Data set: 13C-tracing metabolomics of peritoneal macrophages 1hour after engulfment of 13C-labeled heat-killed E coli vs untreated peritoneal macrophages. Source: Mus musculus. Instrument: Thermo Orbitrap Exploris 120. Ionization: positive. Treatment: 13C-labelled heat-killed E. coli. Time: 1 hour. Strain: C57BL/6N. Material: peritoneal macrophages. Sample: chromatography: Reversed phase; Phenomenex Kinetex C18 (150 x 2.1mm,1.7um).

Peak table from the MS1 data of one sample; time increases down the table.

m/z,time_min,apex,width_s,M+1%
101.071,2.53,4.8e5,1,-
111.092,2.53,4.1e5,1,-
228.232,2.53,9.9e4,2,-
582.894,2.53,1.5e5,3,52
378.321,2.54,1.2e6,2,23
383.277,2.54,2.4e5,2,21
110.522,2.54,1.5e5,3,-
580.416,2.54,1.3e5,4,67
361.295,2.54,8.6e4,1,-
605.409,2.54,7.6e4,4,-
406.353,2.54,7.3e4,1,-
560.881,2.54,1.7e5,2,52
770.510,2.55,2.2e5,14,-
558.403,2.55,1.4e5,3,44
344.289,2.55,4.1e5,42,-
538.868,2.55,1.5e5,3,67
704.562,2.55,7.1e4,18,-
748.528,2.56,1.3e6,17,-
536.390,2.56,1.5e5,4,59
383.101,2.56,1.6e5,2,-
514.377,2.56,1.5e5,3,76
530.324,2.56,1.4e5,3,-
485.854,2.56,7.0e4,2,-
99.056,2.56,1.2e6,1,-
110.071,2.56,1.1e6,1,-
101.071,2.56,7.2e5,1,-
97.076,2.56,6.2e5,1,-
111.092,2.56,6.1e5,2,-
153.113,2.56,5.1e5,2,-
151.098,2.56,3.0e5,2,-
340.394,2.56,2.0e5,4,28
516.855,2.56,1.7e5,2,53
352.793,2.57,4.8e5,43,-
494.841,2.57,1.5e5,4,58
492.364,2.57,1.4e5,3,53
384.158,2.57,9.1e4,5,-
561.398,2.57,6.9e4,2,-
343.131,2.57,9.0e5,5,17
512.416,2.57,3.1e5,2,25
517.371,2.57,1.6e5,2,-
411.119,2.57,1.6e5,3,-
111.522,2.57,1.2e5,4,-
468.390,2.58,8.7e5,3,25
473.345,2.58,6.5e5,2,29
470.852,2.58,8.5e4,2,-
532.304,2.58,6.3e4,2,-
454.293,2.58,6.2e4,4,-
202.135,2.58,6.3e5,1,-
472.828,2.58,1.6e5,3,44
176.093,2.58,8.8e4,2,-
784.077,2.58,6.6e4,12,-
97.076,2.59,1.2e6,1,-
113.071,2.59,1.1e6,1,-
101.071,2.59,1.1e6,1,-
111.092,2.59,1.0e6,1,-
112.087,2.59,7.9e5,2,-
153.113,2.59,7.8e5,1,-
101.035,2.59,5.8e5,1,-
122.071,2.59,4.5e5,2,-
151.098,2.59,4.0e5,1,-
155.129,2.59,3.1e5,1,-
113.108,2.59,2.6e5,4,-
140.118,2.59,2.2e5,4,-
74.060,2.59,2.1e5,2,-
109.076,2.59,1.7e5,2,-
76.039,2.59,1.4e5,3,-
407.337,2.59,1.1e5,2,-
448.337,2.59,7.5e4,4,-
110.522,2.59,2.2e5,3,-
450.815,2.59,1.2e5,4,49
470.351,2.59,1.1e5,4,-
644.495,2.59,1.0e5,2,-
195.123,2.60,1.2e5,2,-
363.311,2.60,6.1e5,3,24
452.395,2.60,1.1e5,2,-
605.424,2.60,9.7e4,1,-
256.264,2.60,6.9e4,4,-
749.531,2.61,6.0e5,16,-
408.368,2.61,2.6e5,3,24
600.468,2.61,1.4e5,2,-
336.311,2.61,7.4e5,3,17
556.442,2.61,2.3e5,2,-
561.397,2.61,1.4e5,2,-
407.277,2.61,1.3e5,1,-
771.514,2.61,1.0e5,13,-
722.555,2.62,5.3e5,4,49
110.522,2.62,2.5e5,2,-
548.301,2.62,2.4e5,2,40
553.256,2.62,2.1e5,2,38
319.284,2.62,2.0e5,3,-
531.274,2.62,1.7e5,2,45
364.342,2.62,1.4e5,3,-
574.317,2.62,7.7e4,1,-
512.416,2.62,2.5e5,2,38
427.246,2.62,1.2e5,1,-
576.332,2.62,1.0e5,2,-
110.071,2.63,1.3e6,3,5
113.071,2.63,1.1e6,2,-
126.103,2.63,1.1e6,2,-
111.092,2.63,9.9e5,1,-
